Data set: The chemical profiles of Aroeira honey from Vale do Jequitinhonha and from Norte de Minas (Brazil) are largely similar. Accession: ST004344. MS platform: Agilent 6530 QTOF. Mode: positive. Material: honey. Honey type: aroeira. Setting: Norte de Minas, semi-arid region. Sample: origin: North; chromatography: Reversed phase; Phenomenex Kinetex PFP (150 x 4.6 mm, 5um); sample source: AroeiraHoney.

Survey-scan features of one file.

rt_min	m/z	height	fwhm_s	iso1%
2.41	242.101	1.1e3	5	-
2.41	294.122	1.1e3	4	-
2.42	452.125	5.3e3	2	-
2.42	614.181	5.0e3	3	64
2.42	364.095	5.0e3	3	25
2.42	704.209	5.0e3	2	54
2.42	525.162	4.6e3	2	46
2.42	776.236	4.5e3	3	64
2.42	259.092	3.8e3	4	-
2.42	695.206	3.8e3	2	44
2.42	739.157	3.7e3	2	-
2.42	264.077	3.1e3	5	-
2.42	361.084	2.8e3	2	-
2.42	305.075	2.8e3	2	-
2.42	532.141	2.7e3	2	-
2.42	857.263	2.5e3	4	41
2.42	729.155	2.3e3	2	-
2.42	738.151	2.0e3	2	-
2.42	140.024	1.7e3	4	-
2.42	274.083	1.7e3	3	-
2.42	277.103	1.7e3	5	-
2.42	243.016	1.6e3	7	-
2.42	703.191	1.6e3	3	-
2.42	396.035	1.2e3	3	-
2.42	1028.310	1.2e3	3	-
2.43	161.029	4.1e3	5	-
2.43	132.065	3.0e3	3	-
2.43	152.023	2.1e3	7	-
2.43	173.029	1.6e3	5	-
2.43	768.244	1.2e3	5	74
2.43	124.991	2.6e3	7	-
2.43	270.065	2.5e3	4	-
2.43	784.220	1.3e3	3	-
2.43	237.005	1.3e3	3	-
2.44	192.046	3.1e3	4	-
2.44	201.052	3.0e3	3	-
2.44	282.077	2.9e3	4	-
2.44	649.220	2.7e3	8	-
2.44	221.036	2.5e3	3	-
2.44	487.168	2.1e3	7	-
